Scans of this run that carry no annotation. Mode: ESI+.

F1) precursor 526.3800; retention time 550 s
[508.3586 999 | 507.3836 505 | 184.0354 267 | 185.0445 100 | 506.3945 45 | 186.0238 43]

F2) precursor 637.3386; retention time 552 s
[581.2809 999 | 637.3411 993 | 353.1875 991 | 525.2185 254 | 165.0310 138 | 297.1249 121 | 241.0624 70]

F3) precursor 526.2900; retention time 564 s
[465.2338 999 | 526.2862 719 | 167.9793 247 | 184.0728 128 | 104.1065 50 | 483.2444 45]

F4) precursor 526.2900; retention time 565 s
[465.2336 999 | 509.3868 198 | 508.4106 143 | 327.1459 62 | 507.4114 40]

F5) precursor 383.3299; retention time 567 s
[365.4290 999 | 247.3088 219 | 157.0660 163 | 366.3815 124 | 271.2761 114 | 253.2594 97 | 325.2978 90 | 355.3601 87 | 323.3289 83 | 267.2047 82 | 81.0957 70 | 243.2159 68 | 239.2244 68 | 229.1647 58]

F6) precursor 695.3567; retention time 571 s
[637.3629 999 | 677.2186 350 | 635.3601 277 | 678.4284 234 | 575.5107 128 | 613.2384 127 | 658.9112 75 | 687.0201 68 | 665.0558 58 | 621.4628 55 | 651.4445 51 | 632.3365 49 | 610.5312 48 | 650.7607 48]

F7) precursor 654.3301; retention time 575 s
[598.2219 999 | 542.1594 480 | 541.1555 153 | 597.2180 148 | 637.3043 105 | 409.0629 93 | 329.0971 83 | 410.0662 80 | 330.0999 79 | 164.9202 69 | 310.2820 57 | 309.2779 50]

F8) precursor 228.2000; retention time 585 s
[211.1696 999 | 193.1497 918 | 175.1524 371 | 210.1885 175]

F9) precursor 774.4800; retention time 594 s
[756.6810 999 | 757.5487 957 | 714.2513 822 | 693.1059 612 | 692.3455 601 | 715.2979 534 | 716.3368 465 | 755.7574 388 | 689.4171 368 | 565.4109 323 | 700.5712 294 | 717.2794 291 | 742.3893 238 | 752.2676 224]

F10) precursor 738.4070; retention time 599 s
[548.2703 999 | 721.4931 297 | 720.4281 266 | 682.4421 120 | 680.6101 117 | 656.3436 116 | 678.3115 114 | 653.4503 98 | 679.3906 86 | 549.3602 80 | 657.3000 72 | 695.8653 66 | 618.5392 56 | 694.3893 54]

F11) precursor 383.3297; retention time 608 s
[365.3015 999 | 323.0378 197 | 253.2498 137 | 247.2717 130 | 157.0911 101 | 301.2708 101 | 303.2849 77 | 324.1640 74 | 255.1679 74 | 163.1836 71 | 325.2016 69 | 271.2230 67 | 366.2129 67 | 171.1972 64]

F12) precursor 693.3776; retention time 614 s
[693.3841 999 | 611.3966 271 | 674.3751 181 | 184.0735 172 | 635.3295 166 | 128.9531 136 | 501.2363 122 | 595.4016 105 | 164.9195 91 | 675.3803 89 | 502.2401 84 | 573.4431 74 | 475.8445 62 | 612.6197 55]

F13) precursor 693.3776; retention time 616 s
[635.3522 999 | 675.4637 459 | 611.4241 282 | 633.4749 273 | 676.6195 234 | 674.4802 141 | 595.3093 134 | 634.5789 130 | 605.4946 122 | 684.4626 98 | 573.4359 88 | 632.7922 79 | 657.5213 60 | 551.2930 59]

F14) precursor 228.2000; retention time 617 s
[211.1254 999 | 193.1446 808 | 175.1212 348 | 210.1855 151]

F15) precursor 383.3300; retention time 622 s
[365.2740 999 | 323.1460 153 | 247.2315 149 | 253.2028 138 | 366.2820 121 | 157.1275 116 | 301.2617 63 | 163.1875 62 | 355.2776 61 | 325.1008 59 | 271.2535 58 | 239.2180 55 | 107.1421 54 | 159.1745 54]

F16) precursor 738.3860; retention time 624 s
[738.3871 999 | 548.2518 107 | 229.0987 44 | 549.2540 13]

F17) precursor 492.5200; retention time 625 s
[173.0329 999 | 132.0065 161 | 434.4706 117 | 156.0065 111 | 114.9798 50]

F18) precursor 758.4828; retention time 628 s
[184.0731 999 | 281.0498 119 | 341.0172 69 | 355.0703 64 | 575.4294 60 | 283.2624 52 | 164.9212 46 | 113.1115 40]

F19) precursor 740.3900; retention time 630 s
[681.5402 999 | 550.2928 940 | 723.5009 737 | 549.3134 442 | 682.7070 224 | 309.3252 199 | 548.4029 157 | 680.6707 154 | 722.4144 129 | 713.7030 101 | 655.3853 69 | 658.5128 60 | 557.5258 56 | 679.4441 54]

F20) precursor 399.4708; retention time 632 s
[299.1482 999 | 358.3892 587 | 381.3072 527 | 311.2995 460 | 255.1849 330 | 199.0934 167 | 353.3552 137 | 273.1205 90 | 129.0753 77 | 382.3504 48 | 301.2348 47 | 205.1846 46 | 339.1479 43 | 341.2299 43]

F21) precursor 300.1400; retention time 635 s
[283.2985 999 | 239.9718 389 | 257.3076 343 | 265.2629 158 | 264.2801 138 | 244.9438 122 | 282.3366 99 | 222.2645 99 | 198.0555 96 | 226.1696 74 | 200.1563 53 | 228.2492 44]

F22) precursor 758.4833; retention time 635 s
[184.0730 999 | 281.0508 235 | 341.0172 141 | 221.0840 112 | 355.0698 95 | 299.0605 92 | 149.0449 78 | 164.9200 77 | 415.0364 75 | 359.0283 54 | 283.2626 52 | 207.0327 45]

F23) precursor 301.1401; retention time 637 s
[301.1435 999 | 245.0780 6]

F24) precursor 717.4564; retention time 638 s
[329.2421 999 | 191.1428 425 | 184.0732 422 | 717.4609 115 | 619.3997 76 | 135.0806 55 | 164.9206 50 | 104.9919 40]

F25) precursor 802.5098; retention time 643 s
[717.4846 999 | 784.7062 665 | 785.7452 566 | 744.5361 481 | 720.4487 468 | 743.4222 460 | 742.3671 427 | 759.1768 290 | 745.4172 235 | 721.2856 210 | 648.7141 195 | 741.4131 187 | 758.2021 177 | 783.6989 163]

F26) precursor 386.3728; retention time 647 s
[369.3990 999 | 325.8225 357 | 312.7034 335 | 341.2275 319 | 304.8701 260 | 327.3832 259 | 274.2265 249 | 350.3516 244 | 345.1258 209 | 248.2867 177 | 351.1734 177 | 329.3612 173 | 328.2318 160 | 216.0978 156]

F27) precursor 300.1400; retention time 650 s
[283.2981 999 | 240.1840 705 | 241.8553 199 | 226.1727 195 | 256.0916 170 | 241.1972 150 | 237.1972 141 | 258.8829 130 | 122.1653 105 | 245.2400 99 | 168.2072 83 | 201.1546 73 | 212.1524 59]

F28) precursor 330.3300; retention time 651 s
[186.0578 999 | 145.1041 603 | 312.2969 242 | 258.0974 91 | 313.2995 68 | 311.3144 64]

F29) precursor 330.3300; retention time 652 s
[312.3334 999 | 313.3061 524 | 311.3503 112]

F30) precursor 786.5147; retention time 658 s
[184.0730 999 | 164.9204 178 | 219.1731 117 | 311.2932 112 | 350.1721 98 | 128.9538 87 | 701.3936 69 | 310.2801 56 | 619.4050 54 | 309.2777 53 | 118.8722 40]

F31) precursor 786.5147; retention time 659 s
[568.2634 999 | 769.5648 619 | 350.2037 525 | 768.3486 475 | 701.5968 345 | 728.4368 343 | 726.2357 340 | 184.0860 335 | 727.3452 331 | 704.3490 244 | 311.3359 198 | 705.2606 167 | 764.7557 148 | 729.1985 145]

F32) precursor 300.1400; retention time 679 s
[283.1793 999 | 240.0952 830 | 282.2856 397 | 242.1133 340 | 254.2547 324 | 215.1181 282 | 243.0164 227 | 167.9960 191 | 225.8055 184 | 184.0983 173 | 198.9315 144 | 258.9016 133 | 240.9876 125 | 182.1103 124]

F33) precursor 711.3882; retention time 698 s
[653.3357 999 | 447.1686 595 | 391.1091 235 | 626.4188 181 | 353.1871 163 | 383.1970 106 | 417.1544 70 | 245.0916 67 | 401.1996 64 | 446.1526 47 | 570.3694 47 | 582.6166 47 | 480.3640 46 | 224.1204 45]

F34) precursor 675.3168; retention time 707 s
[675.3159 999 | 593.1604 34 | 645.2224 30 | 657.5163 29 | 617.2737 25 | 615.3619 22 | 469.1080 21 | 656.6499 18 | 658.4244 17 | 639.2602 11 | 323.0746 11 | 630.9786 10 | 614.6671 9 | 646.4179 9]

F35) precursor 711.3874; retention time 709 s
[454.2926 999 | 626.4203 786 | 653.3322 316 | 455.2948 259 | 457.2327 256 | 133.0854 253 | 625.4191 188 | 353.1864 151 | 458.2337 146 | 447.1685 139 | 128.9527 104 | 164.9208 101 | 184.0720 82 | 176.0896 77]

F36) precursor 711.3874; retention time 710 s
[653.3298 999 | 626.3828 465 | 454.3274 330 | 625.4051 303 | 693.5226 253 | 702.8514 222 | 651.3323 218 | 457.2525 215 | 692.5504 142 | 629.2347 114 | 652.5105 114 | 455.3322 101 | 591.3052 97 | 694.5151 97]

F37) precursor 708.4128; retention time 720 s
[622.3262 999 | 621.3212 551 | 691.4643 250 | 690.6899 118 | 689.6198 73 | 648.3794 54 | 626.2673 46]

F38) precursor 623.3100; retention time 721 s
[623.3167 999 | 434.1570 737 | 433.1541 476 | 435.1595 123 | 244.9974 89 | 377.0913 79 | 378.0947 78 | 147.1168 78 | 148.1201 47 | 295.1091 43 | 296.1128 38 | 321.0288 38 | 566.2512 37 | 239.0468 31]

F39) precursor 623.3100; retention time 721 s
[566.3160 999 | 434.2178 792 | 433.2290 520 | 510.2281 434 | 567.2911 398 | 511.2120 159 | 565.3383 149 | 435.1909 143 | 509.2469 134 | 336.2529 127 | 272.3275 122 | 271.3176 96 | 335.2250 94 | 377.1536 90]

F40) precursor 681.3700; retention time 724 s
[622.3083 999 | 621.3090 455 | 639.3841 349 | 673.1170 196 | 500.5023 144 | 262.3113 120 | 501.4940 118 | 518.6261 96 | 650.5538 63 | 649.6792 62 | 663.6502 54 | 503.3558 50 | 442.2811 49 | 638.4904 46]

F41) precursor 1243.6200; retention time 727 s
[622.3050 999 | 621.3162 578 | 623.3211 543]

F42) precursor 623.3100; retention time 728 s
[623.3156 999 | 434.1562 572 | 433.1533 380 | 435.1588 113 | 244.9968 75 | 147.1164 65 | 378.0938 60 | 377.0904 59 | 148.1197 37 | 321.0283 30 | 295.1088 30 | 296.1133 29 | 566.2491 27 | 189.1634 25]

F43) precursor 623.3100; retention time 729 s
[567.2397 999 | 434.1441 615 | 566.2574 480 | 433.1441 385 | 511.1766 296 | 510.1799 273 | 435.1397 153 | 336.1850 128 | 272.2146 119 | 565.3159 87 | 335.2032 76 | 273.1826 74 | 337.1448 74 | 454.2315 67]

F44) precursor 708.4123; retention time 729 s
[622.2675 999 | 621.4403 319 | 696.6887 155 | 700.0054 86 | 453.1963 85 | 626.3577 79 | 543.7952 65 | 623.0305 61 | 647.5267 52 | 623.6833 41]

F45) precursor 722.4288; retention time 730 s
[705.5259 999 | 704.5420 74 | 184.1433 55 | 637.5057 45 | 617.4971 44 | 665.4073 43 | 703.4385 43]

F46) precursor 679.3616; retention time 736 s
[662.5895 999 | 661.6006 923 | 621.6072 386 | 619.4658 204 | 643.8357 144 | 624.1015 130 | 549.5146 106 | 603.5186 104 | 633.5952 89 | 634.7549 89 | 601.1899 87 | 579.0546 76 | 597.1312 74 | 558.8524 71]

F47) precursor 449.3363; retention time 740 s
[431.2472 999 | 449.3407 559 | 389.1720 202 | 413.3953 137 | 391.1888 114 | 433.2550 104 | 141.1801 91 | 364.0974 91 | 432.1297 87 | 375.0399 68 | 142.1684 67 | 291.1482 66 | 309.2130 65 | 407.0777 61]

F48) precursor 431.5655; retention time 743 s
[399.4859 999 | 131.0518 583 | 298.3138 172 | 413.2454 70 | 297.3056 59 | 174.0923 58 | 175.1181 43 | 414.2971 40]

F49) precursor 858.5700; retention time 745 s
[840.8729 999 | 776.5938 576 | 841.7350 499 | 773.4553 476 | 798.5386 422 | 800.4814 408 | 801.4965 320 | 828.3223 303 | 720.5702 280 | 815.1212 269 | 839.9963 263 | 808.7677 214 | 777.6437 201 | 799.4283 197]

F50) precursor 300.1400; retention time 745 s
[283.2725 999 | 282.2052 613 | 240.1524 528 | 259.1233 307 | 199.0454 299 | 214.8178 290 | 201.2219 229 | 200.1234 201 | 244.2865 160 | 168.1449 156 | 226.2796 136 | 99.0347 131 | 81.0982 130 | 169.1124 95]

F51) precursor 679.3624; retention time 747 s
[662.4577 999 | 621.3102 554 | 661.4929 503 | 619.1823 314 | 597.1084 131 | 643.3520 84 | 593.5620 52 | 501.1000 51 | 617.4055 46]

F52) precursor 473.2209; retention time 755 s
[361.1918 999 | 473.2209 384 | 417.2547 382 | 417.1581 232 | 305.1294 78 | 147.0205 49 | 361.0921 45]

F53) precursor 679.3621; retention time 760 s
[662.4470 999 | 661.5441 721 | 621.4484 227 | 619.4220 152 | 597.2746 101 | 643.6280 70 | 574.4024 60 | 620.5121 52 | 660.6025 49 | 594.3459 42 | 184.1170 42 | 618.6029 40]

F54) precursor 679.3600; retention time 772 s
[662.4799 999 | 661.4585 571 | 621.4561 359 | 619.5045 213 | 574.3113 53 | 597.3587 46 | 643.5895 42 | 594.1127 40]

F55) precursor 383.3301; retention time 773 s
[365.2532 999 | 247.2290 230 | 157.0820 199 | 163.1777 147 | 366.3695 128 | 323.2329 126 | 325.1059 108 | 253.3000 107 | 301.0852 96 | 175.1452 89 | 229.2349 79 | 285.3347 74 | 239.1061 73 | 189.2432 68]

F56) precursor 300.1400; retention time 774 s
[283.3320 999 | 268.2887 574 | 240.2377 553 | 255.9999 472 | 241.2083 419 | 258.1232 230 | 190.1582 192 | 217.9731 191 | 212.0748 169 | 265.9766 111 | 242.0673 110 | 175.9446 93 | 105.9472 73 | 239.2866 66]

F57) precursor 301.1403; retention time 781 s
[301.1441 999 | 300.9951 7 | 301.0745 7 | 301.2022 7 | 301.0435 5 | 301.2491 5 | 301.2794 5 | 301.2173 5]

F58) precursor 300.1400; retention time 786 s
[283.1534 999 | 256.0221 875 | 239.0201 841 | 240.1898 639 | 175.0729 636 | 259.1233 604 | 280.2164 562 | 244.8666 464 | 257.2800 437 | 171.1922 380 | 283.7798 362 | 232.0934 288 | 210.8618 276 | 176.2288 212]

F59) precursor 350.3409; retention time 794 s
[218.1274 999 | 171.0763 958 | 86.1013 357 | 332.2750 121 | 144.1454 73 | 247.2993 46 | 196.2449 46 | 168.0898 45 | 143.1156 45]

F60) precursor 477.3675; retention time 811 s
[167.9933 999 | 128.9533 752 | 164.9208 651 | 277.2139 454 | 168.9977 417 | 357.1471 408 | 133.0851 236 | 301.2066 220 | 309.2430 204 | 308.3223 198 | 323.7055 176 | 106.0505 171 | 140.9273 168 | 97.8578 153]

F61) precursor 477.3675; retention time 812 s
[460.3664 999 | 459.4641 654 | 417.1573 178 | 419.3275 120 | 458.4724 114 | 441.4374 95 | 445.2708 92 | 357.2487 78 | 395.1538 67 | 403.2486 66 | 326.2340 57 | 337.0754 54 | 418.1291 53 | 435.3476 51]

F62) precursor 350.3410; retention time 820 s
[218.1344 999 | 171.1111 851 | 143.1664 90 | 332.3087 63 | 168.1567 55 | 333.3541 51 | 247.2584 51 | 154.1866 44]

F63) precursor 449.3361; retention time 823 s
[431.3102 999 | 413.4097 259 | 291.2300 223 | 432.2180 216 | 290.1216 208 | 151.1950 175 | 141.1566 157 | 289.2019 149 | 308.3817 133 | 142.1842 132 | 363.9432 129 | 343.2970 128 | 393.9702 119 | 324.3276 118]

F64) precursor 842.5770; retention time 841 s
[782.3685 999 | 757.7260 838 | 783.5431 642 | 784.6363 547 | 760.1968 487 | 824.5910 452 | 184.0552 430 | 757.0430 417 | 778.3936 262 | 804.5536 254 | 625.1855 224 | 806.1059 206 | 823.9191 203 | 464.2823 190]

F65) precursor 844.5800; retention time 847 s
[520.6100 999 | 502.5240 757 | 786.4026 662 | 264.2604 607 | 785.2352 397 | 682.6309 396 | 826.0952 376 | 788.5759 371 | 759.4308 302 | 801.2391 210 | 826.8876 203 | 626.1614 178 | 480.2378 139 | 837.7169 128]

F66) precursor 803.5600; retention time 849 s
[219.1287 999 | 220.1497 760 | 786.3484 585 | 221.1469 198 | 730.4810 109 | 203.1103 65 | 204.1234 57]

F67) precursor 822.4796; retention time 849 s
[604.2640 999 | 766.4136 700 | 763.6157 111 | 762.4201 94 | 548.2410 83 | 386.1396 70 | 804.5469 68 | 805.5800 50]

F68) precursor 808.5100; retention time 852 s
[808.5143 999 | 370.1738 561 | 589.3444 444 | 371.1768 400 | 152.0068 249 | 588.3412 177 | 219.1744 150 | 241.1565 134 | 590.3477 91 | 220.1778 78 | 242.1598 71 | 372.1794 47]

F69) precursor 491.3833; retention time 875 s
[164.9200 999 | 371.1634 975 | 128.9537 854 | 473.4590 699 | 370.3158 474 | 472.4498 460 | 133.0852 348 | 357.1501 290 | 252.2337 277 | 175.1131 272 | 263.2456 264 | 407.0450 261 | 372.1624 259 | 474.2007 255]

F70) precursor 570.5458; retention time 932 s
[272.3148 999 | 225.1875 497 | 553.5385 219 | 254.2962 206 | 496.5450 144 | 328.3209 133 | 371.2301 130 | 552.4802 80 | 135.0559 79 | 271.3402 72 | 123.0999 53 | 207.2404 49 | 149.1121 47 | 121.0812 46]

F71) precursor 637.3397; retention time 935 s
[431.1499 999 | 375.1106 390 | 581.2729 133 | 367.1846 119 | 353.2320 53 | 385.1862 47 | 628.9524 46 | 311.1477 42]

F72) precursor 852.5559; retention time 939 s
[282.9807 999 | 592.5156 428 | 570.5526 360 | 610.4607 90]

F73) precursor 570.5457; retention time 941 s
[272.2414 999 | 225.1470 458 | 514.2326 261 | 254.2426 185 | 328.3302 169 | 496.4991 140 | 271.3269 99 | 135.0780 73 | 149.1016 52 | 137.1706 48 | 121.0671 46 | 371.2365 46 | 123.1551 41]

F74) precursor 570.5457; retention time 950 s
[272.2661 999 | 225.1715 434 | 254.2606 186 | 328.2979 145 | 496.4831 110 | 135.0753 81 | 271.2931 70 | 149.1219 63 | 123.1383 55 | 514.4427 53 | 137.0822 48 | 553.3737 43 | 151.1408 41]

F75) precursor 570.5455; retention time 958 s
[570.5486 999 | 272.2775 423 | 225.1886 185 | 254.2709 79 | 328.3316 67 | 496.5154 65 | 135.0815 40 | 149.0922 27 | 271.3204 27 | 514.5866 24 | 123.1091 21 | 207.2213 20]

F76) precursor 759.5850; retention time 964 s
[741.6536 999 | 504.1289 968 | 184.0524 761 | 503.1536 714 | 429.2010 541 | 700.6255 537 | 281.1176 415 | 750.8628 409 | 570.7396 391 | 701.3914 366 | 661.5876 337 | 618.6498 309 | 742.6254 262 | 283.1192 261]

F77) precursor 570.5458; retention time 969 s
[272.2833 999 | 225.1944 419 | 254.2633 214 | 328.3445 131 | 496.5107 131 | 135.0493 108 | 149.0848 57 | 123.1510 57 | 137.1698 46 | 121.0737 42]

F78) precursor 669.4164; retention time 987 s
[611.3912 999 | 651.5670 394 | 652.4921 227 | 544.5594 191 | 650.9330 170 | 613.3063 158 | 660.6543 150 | 311.3394 139 | 624.4979 105 | 367.3598 92 | 312.3222 89 | 370.3942 88 | 609.4333 86 | 199.0257 86]

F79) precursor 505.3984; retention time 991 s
[497.0317 999 | 487.3910 392 | 488.4570 236 | 445.4700 150 | 486.4771 125 | 447.2221 124 | 341.7115 115 | 499.2961 104 | 350.6945 66 | 475.3675 61 | 446.2774 57 | 281.1106 50 | 463.5311 48 | 418.8092 42]

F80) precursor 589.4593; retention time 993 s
[531.3769 999 | 571.5039 258 | 319.3074 149 | 570.6583 142 | 263.2218 108 | 572.4905 99 | 277.3486 77 | 307.2761 70 | 559.5697 68 | 450.4200 64 | 327.3766 62 | 528.8985 59 | 313.3690 59 | 469.4200 58]

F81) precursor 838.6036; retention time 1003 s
[753.5259 999 | 780.5911 354 | 779.5016 133 | 653.5721 60 | 752.6309 44 | 655.4948 43 | 617.5402 40]

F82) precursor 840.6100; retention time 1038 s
[627.5496 999 | 782.6249 956 | 781.6400 528 | 780.6888 266 | 802.5988 263 | 603.6511 131 | 803.5807 75 | 655.6263 74 | 643.6920 71 | 822.6646 52]

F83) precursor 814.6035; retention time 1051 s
[629.5816 999 | 756.5710 720 | 628.6418 209 | 673.5235 150 | 627.5891 120]

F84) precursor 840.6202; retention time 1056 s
[782.6063 999 | 655.6531 415 | 781.7206 325 | 654.9056 84 | 822.5738 81 | 804.5999 78 | 653.6044 77 | 780.8059 70 | 657.4893 65 | 805.6616 62 | 502.3932 58 | 699.5967 49 | 558.2754 49 | 797.1011 47]

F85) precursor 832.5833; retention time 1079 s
[184.0596 999 | 773.5281 318 | 772.5300 257 | 649.4908 54 | 648.4925 41]

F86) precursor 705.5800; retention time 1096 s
[184.0729 999 | 185.0765 264 | 186.0773 100]

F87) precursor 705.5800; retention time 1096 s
[184.0808 999 | 185.0715 242 | 687.6494 110 | 186.0941 83 | 686.6544 49]

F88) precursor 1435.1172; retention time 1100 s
[915.6246 999 | 732.5717 799 | 703.5535 590 | 746.5811 84 | 915.0077 78]

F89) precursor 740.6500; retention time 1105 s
[184.0360 999 | 185.0317 207 | 722.6458 141 | 186.0367 75]

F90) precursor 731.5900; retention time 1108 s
[184.0666 999 | 185.0252 278 | 713.6638 174 | 186.0809 85]

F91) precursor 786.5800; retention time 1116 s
[184.0729 999 | 185.0764 427 | 186.0773 400 | 187.0807 76]

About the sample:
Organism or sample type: Homo sapiens
MS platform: LTQ Velos ETD
Method: LC-MS/MS lipidomics, positive mode
Clinical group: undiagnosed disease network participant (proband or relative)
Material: blood plasma
Dataset: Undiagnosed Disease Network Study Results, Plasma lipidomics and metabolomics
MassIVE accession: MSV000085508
